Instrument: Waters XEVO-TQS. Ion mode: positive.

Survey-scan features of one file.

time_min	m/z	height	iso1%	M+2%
15.43	794.735	3.2e6	-	-
15.43	807.792	3.1e6	-	-
15.43	794.478	3.1e6	-	-
15.43	794.414	3.0e6	-	-
15.43	826.289	3.0e6	-	-
15.43	807.408	3.0e6	-	-
15.43	754.602	2.6e6	-	-
15.43	799.151	2.6e6	-	-
15.43	769.068	2.6e6	-	-
15.43	767.788	2.5e6	-	-
15.43	754.666	2.0e6	-	-
15.49	793.774	2.3e6	-	-
15.59	360.618	2.7e6	-	-
15.64	838.131	2.9e6	-	-
15.64	837.170	2.5e6	-	-
15.64	837.362	2.5e6	-	-
15.70	838.643	4.0e6	-	-
15.70	836.146	2.7e6	-	-
15.75	838.259	3.8e6	-	-
15.75	845.683	3.6e6	-	-
15.75	838.707	3.5e6	-	-
15.75	845.427	3.5e6	-	-
15.75	838.067	3.3e6	-	-
15.75	836.338	2.9e6	-	-
15.80	602.200	6.2e6	-	-
15.80	550.352	6.2e6	-	-
15.80	574.739	6.0e6	-	-
15.80	552.720	5.9e6	-	-
15.80	602.456	5.9e6	-	-
15.80	618.522	5.8e6	-	-
15.80	601.944	5.8e6	-	-
15.80	602.328	5.8e6	-	-
15.80	618.394	5.7e6	-	-
15.80	845.491	5.6e6	-	-
15.80	602.392	5.4e6	-	-
15.80	601.879	5.3e6	-	-
15.80	602.584	5.3e6	-	-
15.80	600.791	5.2e6	-	-
15.80	593.558	5.1e6	-	-
15.80	618.650	5.1e6	-	-
15.80	602.136	5.0e6	-	-
15.80	602.007	4.7e6	-	-
15.80	552.784	4.3e6	-	-
15.80	549.968	4.2e6	-	-
15.80	845.235	3.8e6	-	-
15.80	845.811	3.6e6	-	-
15.80	845.363	3.4e6	-	-
15.80	845.555	3.2e6	-	-
15.80	845.299	3.1e6	-	-
15.80	838.323	3.1e6	-	-
15.80	845.107	2.9e6	-	-
15.86	593.174	6.3e6	-	-
15.86	593.366	5.9e6	-	-
15.86	618.010	5.9e6	-	-
15.86	618.458	5.8e6	-	-
15.86	592.726	5.8e6	-	-
15.86	846.835	5.8e6	-	-
15.86	848.948	5.6e6	-	-
15.86	618.586	5.5e6	-	-
15.86	593.430	5.3e6	-	-
15.86	593.494	5.0e6	-	-
15.86	550.160	5.0e6	-	-
15.86	602.071	4.8e6	-	-
15.86	618.714	4.8e6	-	-
15.86	849.011	4.7e6	-	-
15.86	592.918	4.6e6	-	-
15.86	592.854	4.5e6	-	-
15.86	593.622	4.2e6	-	-
15.86	552.848	4.2e6	-	-
15.86	849.268	4.0e6	-	-
15.86	768.364	3.2e6	-	-
15.86	590.678	3.1e6	-	-
15.86	840.435	3.1e6	-	-
15.86	794.543	2.8e6	-	-
15.91	618.778	6.3e6	-	-
15.91	550.224	6.1e6	-	-
15.91	550.031	5.7e6	-	-
15.91	593.238	5.6e6	-	-
15.91	593.046	5.5e6	-	-
15.91	620.122	5.0e6	-	-
15.91	580.500	4.9e6	-	-
15.91	619.930	4.9e6	-	-
15.91	550.095	4.9e6	-	-
15.91	620.186	4.3e6	-	-
15.91	602.712	4.2e6	-	-
15.91	620.378	4.0e6	-	-
15.91	593.686	3.7e6	-	-
15.91	794.351	3.1e6	-	-
15.96	620.506	4.8e6	-	-
15.96	620.250	4.6e6	-	-
15.96	619.994	4.3e6	-	-
15.96	620.442	4.2e6	-	-
15.96	620.570	3.9e6	-	-
15.96	278.741	2.2e6	-	-
16.01	549.903	2.7e6	-	-
16.07	620.314	6.2e6	-	-
16.07	823.665	6.0e6	-	-
16.07	797.295	4.1e6	-	-
16.12	550.608	6.1e6	-	-
16.12	823.345	6.1e6	-	-
